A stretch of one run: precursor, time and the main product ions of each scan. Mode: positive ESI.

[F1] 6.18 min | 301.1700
283.3100 : 999; 245.2467 : 944; 284.3459 : 293; 172.1058 : 166; 269.2651 : 158; 243.2959 : 140; 245.8817 : 129; 198.1264 : 124; 255.2983 : 108; 137.1459 : 98; 183.1811 : 79; 259.3025 : 67; 185.0908 : 67; 97.1102 : 65; 138.1092 : 65; 173.2151 : 64; 184.1862 : 62; 139.1179 : 54

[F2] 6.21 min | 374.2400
311.3429 : 999; 357.3369 : 515; 329.3552 : 395; 300.3148 : 132; 339.4105 : 120; 271.3076 : 94; 328.2431 : 87; 253.2558 : 85; 357.9677 : 82; 318.2970 : 78; 207.2577 : 69; 97.1159 : 60; 157.0907 : 57; 314.3712 : 55; 141.1685 : 54; 346.4035 : 52; 169.1817 : 48; 312.2581 : 48

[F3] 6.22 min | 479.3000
461.5092 : 999; 438.8980 : 798; 447.4384 : 672; 392.4413 : 586; 415.4068 : 463; 160.2043 : 462; 391.4746 : 432; 421.4146 : 320; 350.8824 : 309; 142.1385 : 300; 462.4143 : 236; 403.4221 : 194; 434.4891 : 170; 416.4119 : 162; 394.9193 : 159; 306.7647 : 158; 448.3689 : 157; 463.4552 : 150

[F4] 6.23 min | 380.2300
335.2154 : 999; 334.2120 : 130; 310.2061 : 110; 309.2027 : 70; 278.1803 : 31; 277.1756 : 24; 266.1806 : 23

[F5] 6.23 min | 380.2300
335.3673 : 999; 334.3971 : 160; 309.3507 : 108; 310.3546 : 56

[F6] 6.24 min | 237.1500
195.1665 : 999; 179.1909 : 734; 121.0231 : 252; 220.2369 : 185; 193.2285 : 179; 123.1328 : 176; 191.2469 : 165; 181.0619 : 131; 139.1519 : 105; 137.1499 : 101; 180.0046 : 101; 209.2611 : 91; 167.0938 : 86; 205.0789 : 76; 151.1664 : 60; 175.2222 : 39; 192.0730 : 38; 126.9558 : 38

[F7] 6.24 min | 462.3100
445.2863 : 999; 399.3320 : 540; 444.3903 : 487; 417.3965 : 322; 381.2603 : 200; 123.1206 : 140; 427.4633 : 120; 113.1507 : 88; 169.0613 : 85; 386.4594 : 78; 430.4275 : 72; 157.1508 : 69; 127.1085 : 68; 388.4500 : 67; 426.4222 : 65; 446.2393 : 64; 139.1335 : 64; 155.1867 : 61

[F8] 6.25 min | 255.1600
237.2255 : 999; 238.1935 : 515; 154.1113 : 397; 194.2509 : 252; 195.2253 : 211; 236.2883 : 131; 140.1694 : 129; 99.1048 : 126; 223.1812 : 115; 155.0836 : 106; 196.1553 : 106; 181.1600 : 100; 209.2202 : 97; 123.0711 : 81; 219.2157 : 74; 197.2138 : 68; 141.0773 : 66; 180.2278 : 61

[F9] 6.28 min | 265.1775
233.2317 : 999; 247.2583 : 996; 195.1225 : 382; 219.2176 : 227; 233.8702 : 143; 207.1840 : 137; 129.0920 : 121; 119.0870 : 105; 137.0317 : 66; 223.1920 : 56; 167.1689 : 34; 209.2684 : 29; 121.0742 : 29; 139.1239 : 27; 195.7910 : 26; 235.1150 : 22

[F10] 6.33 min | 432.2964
415.3650 : 999; 387.3186 : 851; 369.3229 : 787; 414.3929 : 484; 123.1062 : 230; 351.3398 : 194; 397.4210 : 177; 329.2348 : 140; 341.3565 : 137; 359.2422 : 131; 137.1102 : 99; 155.1854 : 84; 179.2207 : 84; 381.3886 : 78; 400.3437 : 72; 355.3466 : 71; 97.1249 : 70; 169.1367 : 69

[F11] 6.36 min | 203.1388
155.1530 : 999; 112.0828 : 151; 161.2010 : 75; 143.0821 : 28; 147.1282 : 24

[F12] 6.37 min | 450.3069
392.4658 : 999; 432.4716 : 563; 387.4260 : 534; 405.4440 : 409; 123.1289 : 270; 433.4886 : 195; 292.3471 : 118; 415.4021 : 112; 353.3510 : 110; 390.4558 : 99; 137.1098 : 91; 373.4472 : 90; 369.3769 : 85; 372.6755 : 84; 121.1596 : 72; 363.4249 : 72; 139.1375 : 61; 418.4570 : 48

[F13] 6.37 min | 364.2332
346.2487 : 999; 140.1433 : 179; 224.1864 : 82; 280.1649 : 70; 292.2013 : 69; 251.1963 : 30; 250.2023 : 28

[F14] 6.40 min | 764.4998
683.6606 : 999; 199.2286 : 298; 665.5718 : 137; 331.3381 : 136; 683.0011 : 110; 595.4988 : 80; 577.5460 : 77; 375.3361 : 70; 243.2094 : 45; 507.4360 : 37; 419.3283 : 34; 489.4995 : 32; 225.2466 : 32; 723.7601 : 31; 463.3980 : 26; 357.3637 : 21; 533.5203 : 21; 401.3918 : 21

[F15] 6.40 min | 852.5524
199.1327 : 999; 213.1483 : 262; 225.1481 : 123; 133.0858 : 99; 109.1011 : 41; 103.0390 : 35; 243.1589 : 25; 117.0909 : 23; 183.1377 : 22; 177.1120 : 20

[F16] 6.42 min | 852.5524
771.6750 : 999; 199.1698 : 260; 753.5726 : 129; 331.2929 : 95; 683.6036 : 85; 665.6115 : 83; 770.8613 : 63; 375.2769 : 55; 225.1563 : 51; 577.5403 : 43; 595.4828 : 42; 243.2751 : 40; 621.6549 : 36; 357.3702 : 30; 507.4604 : 29; 489.3644 : 28; 772.2928 : 28; 401.3629 : 28

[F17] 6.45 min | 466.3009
448.4494 : 999; 403.3369 : 423; 449.3685 : 400; 421.4565 : 327; 419.4000 : 319; 408.3413 : 307; 369.3304 : 290; 123.0872 : 251; 385.3743 : 204; 393.4526 : 161; 157.1357 : 159; 420.5020 : 155; 353.4198 : 143; 434.5228 : 135; 387.4169 : 124; 447.5400 : 115; 406.3636 : 103; 99.0690 : 101

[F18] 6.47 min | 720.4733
639.5685 : 999; 331.3942 : 108; 621.5920 : 91; 551.5571 : 69; 533.5485 : 58; 375.3880 : 51; 463.3699 : 39; 243.3042 : 28; 640.4238 : 26; 419.4088 : 25; 445.4186 : 24

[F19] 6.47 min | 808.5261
199.1327 : 999; 213.1483 : 219; 225.1481 : 101; 133.0858 : 92; 103.0389 : 45; 109.1011 : 44; 243.1591 : 26; 181.1221 : 21; 183.1376 : 21; 117.0909 : 21

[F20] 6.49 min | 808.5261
727.6392 : 999; 199.1623 : 314; 331.2743 : 119; 709.6113 : 107; 639.5906 : 81; 621.6223 : 80; 726.7266 : 62; 375.3121 : 49; 225.1862 : 36; 533.4893 : 35; 759.5343 : 33; 463.4421 : 31; 551.5591 : 28; 243.1838 : 27; 357.3037 : 23; 419.3410 : 22; 665.6167 : 22; 507.4555 : 22

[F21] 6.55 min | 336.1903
318.2993 : 999; 252.2253 : 639; 308.3389 : 203; 319.0612 : 106; 252.8318 : 63

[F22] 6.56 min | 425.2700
408.4127 : 999; 380.4039 : 101; 379.4302 : 87; 409.0511 : 86; 390.3697 : 76; 407.3687 : 59; 365.4181 : 33; 393.4509 : 25

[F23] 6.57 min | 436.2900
373.3960 : 999; 391.3913 : 362; 418.4763 : 310; 372.3865 : 192; 419.4928 : 86; 390.4688 : 81; 374.1734 : 77; 123.1385 : 58; 335.3568 : 56; 99.1005 : 56; 392.3118 : 37; 348.2652 : 37; 404.4629 : 33; 401.4893 : 29; 113.0074 : 29; 360.3650 : 24; 334.3305 : 23; 377.6584 : 21

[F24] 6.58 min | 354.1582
336.3838 : 999; 309.3757 : 307; 337.3714 : 299; 335.4157 : 260; 296.2971 : 228; 291.2942 : 210; 293.3571 : 166; 175.1505 : 162; 322.3443 : 132; 319.3984 : 87; 164.1821 : 80; 121.1420 : 79; 295.3240 : 68; 294.3194 : 64; 256.2905 : 63; 223.2773 : 56; 321.3526 : 53; 307.6889 : 53

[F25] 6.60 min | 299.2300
281.2560 : 999; 254.2401 : 716; 198.1747 : 393; 267.2401 : 363; 239.2570 : 307; 257.2989 : 218; 241.2525 : 197; 196.1302 : 192; 271.2613 : 153; 243.2425 : 148; 199.1863 : 134; 229.2490 : 119; 237.2820 : 111; 263.2534 : 109; 149.1219 : 100; 282.2891 : 98; 181.1878 : 96; 255.2491 : 95

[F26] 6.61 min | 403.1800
385.4022 : 999; 358.3995 : 270; 267.2431 : 255; 384.4545 : 170; 265.2578 : 156; 266.2437 : 152; 138.1602 : 101; 340.4127 : 83; 371.4088 : 79; 345.4149 : 51; 367.4551 : 51; 311.3499 : 44; 318.3943 : 44; 329.3162 : 42; 347.3935 : 35; 328.3354 : 32; 249.2052 : 30; 197.2317 : 28

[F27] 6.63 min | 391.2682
373.4371 : 999; 374.3812 : 823; 279.2654 : 409; 149.1566 : 340; 289.3605 : 196; 169.2166 : 139; 333.3234 : 121; 359.3259 : 89; 261.2548 : 76; 167.0717 : 65; 328.3625 : 44; 331.3041 : 35; 375.3180 : 34; 291.2448 : 34; 239.1867 : 34; 233.2890 : 34; 327.2177 : 30; 319.3759 : 29

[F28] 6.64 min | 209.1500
191.2042 : 999; 181.2147 : 911; 135.1550 : 95; 181.8941 : 87; 149.0059 : 77; 167.1243 : 74; 173.2099 : 47; 177.1665 : 46; 191.9479 : 45; 133.0697 : 28; 137.1815 : 25

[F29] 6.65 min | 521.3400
445.2681 : 999; 463.3278 : 909; 215.1221 : 638; 503.4798 : 519; 489.4854 : 452; 339.2837 : 321; 181.1795 : 271; 123.1183 : 228; 409.3847 : 208; 461.3780 : 200; 427.3252 : 170; 504.3847 : 139; 295.3569 : 104; 196.2098 : 100; 157.1167 : 97; 458.4434 : 96; 476.5030 : 85; 491.4980 : 83

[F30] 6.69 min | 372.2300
288.2542 : 999; 327.2711 : 492; 355.2829 : 465; 354.2818 : 452; 309.2846 : 182; 289.1885 : 108; 326.3178 : 87; 270.2914 : 44; 340.2161 : 37; 356.2048 : 30; 291.3496 : 30; 269.0209 : 28; 312.3112 : 26; 330.3093 : 23; 337.3625 : 23

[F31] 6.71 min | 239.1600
163.1723 : 999; 203.2067 : 348; 140.1811 : 176; 139.1604 : 143; 165.1744 : 134; 167.1739 : 125; 113.1262 : 124; 166.2170 : 110; 175.2098 : 96; 137.1063 : 95; 161.2064 : 81; 117.1570 : 72; 125.1517 : 63; 197.2190 : 61; 126.1447 : 60; 111.1365 : 57; 141.1702 : 57; 151.1737 : 54

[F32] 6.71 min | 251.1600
233.2561 : 999; 123.1145 : 483; 215.2403 : 216; 191.2204 : 160; 209.2015 : 149; 205.2090 : 136; 193.2221 : 116; 234.2553 : 105; 187.1947 : 97; 175.1176 : 72; 125.1347 : 70; 195.1485 : 68; 149.1080 : 62; 154.1868 : 58; 151.1119 : 57; 223.1819 : 56; 217.1924 : 55; 113.1030 : 48

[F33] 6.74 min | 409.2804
292.2015 : 999; 362.2387 : 398; 261.1549 : 268; 293.2046 : 196; 392.2522 : 148; 260.1516 : 145; 361.2333 : 94; 333.2349 : 86; 392.1122 : 41; 140.1432 : 36; 346.2541 : 33; 123.0805 : 32; 123.1174 : 31; 332.2363 : 27; 291.1918 : 26; 336.2151 : 23; 235.1265 : 22; 249.7237 : 20

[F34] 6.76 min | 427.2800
380.4588 : 999; 258.2420 : 357; 292.3589 : 221; 409.4859 : 148; 140.1559 : 119; 353.4332 : 97; 410.4084 : 78; 367.3493 : 70; 295.3091 : 67; 381.4405 : 58; 395.3972 : 48; 258.9298 : 48; 382.4229 : 46; 328.3629 : 37; 311.3363 : 33; 177.1773 : 32; 293.3091 : 29; 195.2179 : 28

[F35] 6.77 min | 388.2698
325.2971 : 999; 343.2910 : 552; 309.3090 : 311; 371.3342 : 285; 370.3849 : 283; 216.1690 : 88; 123.1524 : 77; 105.1402 : 76; 353.3733 : 66; 225.2256 : 63; 307.3631 : 56; 285.3445 : 55; 157.1635 : 47; 106.1153 : 46; 251.2564 : 45; 356.3995 : 44; 111.1323 : 40; 326.2868 : 39

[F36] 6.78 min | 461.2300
216.2113 : 999; 246.1996 : 978; 443.3859 : 507; 247.2500 : 253; 217.2179 : 181; 452.9283 : 174; 403.1789 : 169; 416.4187 : 159; 429.4409 : 150; 398.3435 : 135; 397.4099 : 115; 385.2223 : 113; 444.3692 : 109; 415.3654 : 97; 442.3591 : 89; 401.3834 : 84; 197.2424 : 82; 405.4368 : 69

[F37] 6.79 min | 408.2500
292.3005 : 999; 332.3619 : 237; 360.3240 : 123; 362.3265 : 93; 363.2682 : 84; 390.3687 : 70; 361.3665 : 51; 391.2846 : 45; 373.3219 : 41; 345.2879 : 32

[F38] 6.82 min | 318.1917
171.1300 : 999; 237.2885 : 433; 301.3317 : 404; 113.0858 : 368; 300.2891 : 331; 169.1285 : 161; 127.1645 : 147; 255.1883 : 126; 123.1593 : 110; 299.3425 : 106; 141.1282 : 78; 283.3060 : 72; 195.2466 : 53; 262.0384 : 52; 260.2329 : 44; 234.2571 : 34; 183.1649 : 33; 227.1121 : 33

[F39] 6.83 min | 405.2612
361.3446 : 999; 378.4271 : 861; 360.3610 : 733; 388.3660 : 553; 304.3074 : 426; 389.2951 : 422; 343.3384 : 256; 206.1828 : 133; 99.0785 : 130; 276.2876 : 111; 123.0910 : 92; 97.1139 : 87; 374.3949 : 84; 371.3937 : 82; 379.0852 : 72; 327.4031 : 67; 318.3900 : 65; 209.2078 : 55

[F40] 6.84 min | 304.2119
287.3606 : 999; 211.2636 : 488; 269.3156 : 390; 141.1594 : 168; 289.2745 : 154; 272.2936 : 123; 186.1504 : 89; 223.1546 : 87; 211.9742 : 72; 127.1657 : 69; 209.1819 : 66; 221.2193 : 63; 182.1842 : 63; 209.9364 : 62; 191.1936 : 55; 156.1180 : 49; 234.2952 : 48; 288.1780 : 41

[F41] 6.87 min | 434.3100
333.3039 : 999; 389.3555 : 547; 416.3716 : 250; 417.2991 : 225; 371.2293 : 159; 332.3112 : 116; 402.3897 : 82; 399.2380 : 68; 406.4856 : 59; 318.3257 : 43; 376.3802 : 42; 113.1078 : 41; 139.1312 : 37; 125.1337 : 35; 331.2901 : 34; 157.1616 : 33; 169.1957 : 31; 110.9741 : 30

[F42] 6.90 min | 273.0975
213.1091 : 999; 255.2208 : 264; 203.1501 : 114; 215.2447 : 74; 231.1549 : 64; 256.2259 : 56; 213.9324 : 43; 241.2610 : 37; 199.1832 : 22

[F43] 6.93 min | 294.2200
137.1270 : 999; 136.1662 : 696; 123.1508 : 609; 180.1754 : 580; 252.3073 : 395; 259.3236 : 392; 119.1319 : 348; 253.3016 : 344; 166.1768 : 312; 149.1675 : 306; 230.2089 : 280

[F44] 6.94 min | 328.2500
283.2556 : 999; 310.3196 : 217; 311.2917 : 210; 283.9695 : 99; 245.2172 : 65; 293.2933 : 57; 268.2312 : 50; 296.3038 : 47; 255.2051 : 33; 251.2242 : 30; 292.1359 : 28; 254.1257 : 23; 270.3257 : 20

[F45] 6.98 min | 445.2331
429.2646 : 999; 427.4538 : 273; 296.3533 : 163; 195.1967 : 145; 329.3908 : 136; 428.4796 : 124; 413.3608 : 118; 255.2324 : 117; 341.2845 : 112; 400.4856 : 92; 385.4523 : 87; 297.3584 : 82; 387.3679 : 80; 357.4037 : 65; 239.2288 : 64; 388.9601 : 49; 339.3025 : 48; 430.1407 : 33

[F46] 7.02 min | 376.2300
209.2035 : 999; 358.3167 : 281; 359.3568 : 212; 277.3182 : 194; 313.2867 : 147; 191.1733 : 137; 341.3383 : 120; 331.3404 : 82; 100.1295 : 69; 173.2123 : 61; 344.2899 : 55; 293.3112 : 53; 361.4376 : 48; 99.1145 : 40; 135.1554 : 34; 325.3370 : 29; 357.4073 : 27; 292.3322 : 26

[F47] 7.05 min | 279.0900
261.2642 : 999; 243.2922 : 214; 205.1574 : 194; 233.2229 : 130; 149.0489 : 101; 164.1456 : 78; 219.0036 : 76; 193.2051 : 57; 247.2903 : 57; 203.1530 : 55; 165.1893 : 48; 260.2010 : 47; 207.2458 : 46; 235.2800 : 40; 181.1503 : 36; 139.1118 : 33; 262.2503 : 30; 177.1551 : 24

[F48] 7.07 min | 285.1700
267.3097 : 999; 268.2976 : 142; 167.1783 : 138; 225.2149 : 112; 197.2094 : 86; 249.2423 : 83; 209.2319 : 77; 229.1946 : 66; 123.1074 : 63; 211.1340 : 62; 119.0949 : 61; 120.0892 : 58; 265.3091 : 58; 149.1551 : 51; 121.1317 : 46; 210.1442 : 46; 111.0938 : 35; 113.1240 : 33

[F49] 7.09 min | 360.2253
360.2280 : 999; 342.2178 : 120; 277.1547 : 64; 276.0665 : 46; 277.0504 : 43; 286.1549 : 39; 276.1709 : 33; 318.2176 : 23; 259.1439 : 15; 193.0968 : 9; 286.0513 : 8; 318.1842 : 7; 91.0544 : 5

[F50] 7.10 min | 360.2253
342.3739 : 999; 343.3286 : 306; 277.2459 : 171; 297.3408 : 155; 325.3676 : 57; 328.3538 : 46; 276.3011 : 34; 197.2208 : 31; 279.3073 : 24; 300.3413 : 24; 137.1429 : 23; 283.2390 : 23; 165.2109 : 22; 113.1100 : 21

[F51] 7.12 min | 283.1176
265.1941 : 999; 119.0949 : 288; 265.8012 : 131; 111.1181 : 77; 147.0863 : 65; 129.1171 : 61; 137.0773 : 37; 247.2904 : 20

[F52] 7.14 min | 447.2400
402.3341 : 999; 388.2942 : 221; 429.4512 : 180; 289.2873 : 159; 431.3729 : 127; 387.3067 : 125; 401.2624 : 111; 171.2084 : 91; 415.2803 : 65; 360.3684 : 57; 389.2593 : 56; 384.4059 : 54; 311.3357 : 51; 345.4222 : 48; 430.4297 : 46; 403.4752 : 33; 310.2661 : 27; 373.7025 : 26

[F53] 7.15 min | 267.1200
249.2301 : 999; 121.0581 : 421; 147.0923 : 157; 119.1321 : 156; 105.0923 : 129; 209.2186 : 111; 129.0856 : 108; 231.2293 : 99; 165.1330 : 93; 169.1315 : 85; 113.0592 : 70; 123.1551 : 67; 211.1953 : 66; 137.1703 : 65; 131.0623 : 61; 221.2261 : 45; 250.2094 : 44; 139.1399 : 42

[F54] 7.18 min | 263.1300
149.0596 : 999; 263.1278 : 238; 189.0910 : 205; 235.1327 : 104; 217.1222 : 90; 119.0491 : 75; 113.0597 : 73; 189.1273 : 72; 245.1536 : 66; 245.1171 : 54; 121.0284 : 49; 177.0909 : 49; 201.1272 : 45; 175.1116 : 29; 217.1590 : 29; 179.1066 : 29; 135.0804 : 25; 203.1065 : 23

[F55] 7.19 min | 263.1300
149.1412 : 999; 245.2069 : 944; 235.1724 : 601; 189.1802 : 407; 217.1742 : 275; 113.1174 : 191; 177.1508 : 136; 221.1632 : 117; 201.2530 : 106; 203.1871 : 96; 119.0540 : 78; 132.1072 : 72; 127.0656 : 66; 123.1312 : 66; 175.1299 : 65; 141.0708 : 52; 227.2473 : 52; 205.2403 : 48

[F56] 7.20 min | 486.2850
387.3533 : 999; 138.1828 : 263; 468.5154 : 87; 426.4035 : 83; 469.5164 : 68; 369.3234 : 66; 425.4126 : 61; 267.2597 : 50; 388.3030 : 50; 423.4163 : 49; 428.4679 : 45; 467.4563 : 45; 281.2205 : 39; 153.1667 : 36; 411.4073 : 35; 454.4480 : 33; 105.1202 : 33; 412.4889 : 25

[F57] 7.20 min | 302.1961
270.0784 : 999; 275.1749 : 845; 149.0597 : 192; 123.0808 : 140; 97.0646 : 139; 270.1302 : 129; 144.1013 : 124; 266.1823 : 123; 271.0851 : 90; 223.1509 : 82; 156.1003 : 82; 119.0660 : 72; 200.8913 : 70

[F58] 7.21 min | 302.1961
285.2782 : 999; 284.3249 : 774; 270.3356 : 436; 275.3089 : 213; 239.2987 : 189; 242.3020 : 176; 256.3159 : 146; 229.7829 : 127; 243.1282 : 125; 144.1911 : 80; 204.0858 : 75; 186.2192 : 70; 199.2516 : 64; 173.1709 : 63; 227.1962 : 58; 180.1399 : 56; 286.3134 : 46; 225.2339 : 44

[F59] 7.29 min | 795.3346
409.2964 : 999; 777.6691 : 264; 763.6354 : 253; 759.2156 : 224; 393.2323 : 222; 778.4987 : 213; 635.6390 : 195; 675.4756 : 192; 721.6211 : 179; 765.6528 : 157; 649.4575 : 156; 606.3108 : 129; 495.5342 : 127; 731.6113 : 127; 623.6200 : 123; 577.3503 : 121; 539.6547 : 107; 735.5692 : 106

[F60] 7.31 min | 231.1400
203.2591 : 999; 175.1554 : 695; 135.1333 : 427; 187.2227 : 422; 109.1163 : 329; 149.1799 : 323; 173.1675 : 235; 161.2100 : 115; 175.9207 : 67; 201.2212 : 59; 121.1645 : 32; 133.1731 : 24; 119.0022 : 24

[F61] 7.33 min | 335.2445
317.3096 : 999; 251.1685 : 492; 293.2195 : 284; 277.2443 : 269; 299.2645 : 169; 233.2480 : 140; 275.2797 : 120; 307.2576 : 109; 303.2298 : 106; 289.2886 : 105; 123.0659 : 97; 318.1942 : 96; 265.2695 : 73; 247.2448 : 61; 259.2391 : 61; 250.1819 : 57; 164.9871 : 53; 241.2093 : 49

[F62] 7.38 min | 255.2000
237.2724 : 999; 237.9909 : 153; 113.0912 : 50; 123.1556 : 21; 155.0914 : 20

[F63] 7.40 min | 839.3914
781.5896 : 999; 751.7695 : 165; 752.7949 : 164; 821.8582 : 151; 653.7813 : 127; 803.5151 : 125; 453.4373 : 116; 740.7672 : 98; 741.8541 : 96; 694.9969 : 95; 654.8891 : 93; 208.1574 : 92; 808.0183 : 87; 779.6687 : 70; 675.5819 : 67; 723.7639 : 57; 533.7339 : 48; 631.9437 : 47

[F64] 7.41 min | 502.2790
401.3770 : 999; 116.1261 : 725; 402.3786 : 281; 484.4734 : 174; 485.4652 : 164; 361.3448 : 149; 442.4073 : 115; 439.4113 : 114; 457.3849 : 93; 184.1607 : 87; 387.3772 : 74; 425.4174 : 65; 441.2276 : 64; 302.3517 : 63; 470.4936 : 63; 118.0732 : 54; 456.4502 : 47; 483.5299 : 43

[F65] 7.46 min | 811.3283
409.2962 : 999; 425.2273 : 665; 775.6355 : 395; 779.6010 : 395; 724.8370 : 387; 723.7588 : 383; 793.4225 : 348; 604.8390 : 327; 712.8810 : 273; 208.0819 : 248; 626.7883 : 183; 691.5846 : 183; 781.2482 : 182; 753.7852 : 179; 794.6237 : 145; 767.7556 : 135; 580.9705 : 132; 751.5684 : 129

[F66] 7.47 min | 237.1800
219.2075 : 999; 195.1263 : 250; 177.2127 : 149; 179.1841 : 132; 113.0964 : 96; 191.2450 : 86; 181.1503 : 70; 201.2253 : 69; 114.1095 : 62; 193.2226 : 58; 219.9732 : 43; 115.1086 : 40; 149.1696 : 39; 123.0751 : 34; 137.1132 : 32; 161.1560 : 31; 153.0911 : 30; 167.0370 : 28

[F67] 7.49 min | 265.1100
247.2813 : 999; 129.1271 : 531; 119.1072 : 323; 137.1546 : 179; 219.2017 : 165; 229.2765 : 150; 205.2592 : 109; 123.1317 : 107; 223.1711 : 103; 149.1102 : 85; 207.2346 : 84; 189.1824 : 83; 127.1435 : 81; 233.2214 : 80; 150.1708 : 73; 151.1535 : 67; 191.2143 : 67; 236.2784 : 61

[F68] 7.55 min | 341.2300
309.2942 : 999; 323.3097 : 350; 305.3133 : 164; 277.2874 : 108; 253.2626 : 79; 295.2589 : 55; 240.2001 : 50; 239.2110 : 50; 235.2334 : 38; 324.2579 : 34; 281.2755 : 25; 257.2058 : 22

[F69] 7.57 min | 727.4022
341.3222 : 999; 309.2729 : 452; 277.2699 : 404; 709.6140 : 299; 691.5483 : 229; 710.5605 : 211; 719.0746 : 173; 628.8033 : 171; 695.5057 : 146; 629.6594 : 142; 708.8694 : 137; 669.5474 : 125; 692.5170 : 121; 711.6520 : 120; 611.1562 : 82; 667.5323 : 81; 685.2621 : 79; 551.3354 : 76

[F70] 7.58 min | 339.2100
263.1612 : 999; 339.2130 : 374; 119.0490 : 155; 163.0723 : 143; 293.1715 : 107; 309.2027 : 63; 245.1511 : 35; 321.2049 : 34; 303.1937 : 33; 221.1507 : 26; 239.1235 : 26; 223.1298 : 25; 233.1511 : 24; 261.2041 : 23; 245.0253 : 22

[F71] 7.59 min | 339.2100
263.2344 : 999; 321.2860 : 892; 293.2906 : 268; 279.2843 : 152; 303.2718 : 149; 309.2662 : 121; 307.2923 : 114; 203.1189 : 108; 263.9936 : 91; 283.2261 : 64; 322.3232 : 60; 223.2264 : 58; 294.2556 : 56; 281.2319 : 55; 221.2706 : 53; 251.1933 : 49; 119.1126 : 49; 211.2160 : 49

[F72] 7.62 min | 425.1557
323.3110 : 999; 407.3703 : 952; 289.1650 : 630; 256.1985 : 489; 380.3114 : 457; 322.3647 : 366; 406.2890 : 338; 324.2601 : 326; 408.3958 : 254; 379.4237 : 242; 365.3627 : 241; 229.1531 : 239; 381.3901 : 233; 278.2601 : 190; 393.2793 : 188; 279.3121 : 188; 309.3455 : 173; 337.3952 : 152

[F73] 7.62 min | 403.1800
201.1116 : 999; 111.0443 : 778; 202.1143 : 777; 203.1172 : 748; 105.0694 : 676; 129.0546 : 473; 181.1275 : 371; 316.2186 : 333; 240.0808 : 331; 316.1336 : 326; 221.1552 : 324; 240.7382 : 312; 398.8587 : 309; 198.1815 : 299; 237.0659 : 298; 126.1380 : 290; 269.1808 : 282; 250.9816 : 278

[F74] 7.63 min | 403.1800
385.4370 : 999; 283.2959 : 651; 386.4206 : 199; 371.3919 : 173; 201.1878 : 150; 367.3108 : 146; 202.2211 : 118; 318.3358 : 102; 265.2585 : 81; 313.3323 : 72; 347.2540 : 71; 344.3568 : 70; 312.3291 : 56; 267.3050 : 54; 341.3091 : 53; 314.3333 : 47; 266.3331 : 46; 287.1187 : 44

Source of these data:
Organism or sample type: Homo sapiens
Mass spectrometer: LTQ Orbitrap Velos
Sample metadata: time: 48 h; method: lipidomics LC-MS/MS positive mode, HSS T3 column, LTQ Orbitrap Velos; material: primary human airway epithelial cells; treatment: icMERS-CoV infection
Data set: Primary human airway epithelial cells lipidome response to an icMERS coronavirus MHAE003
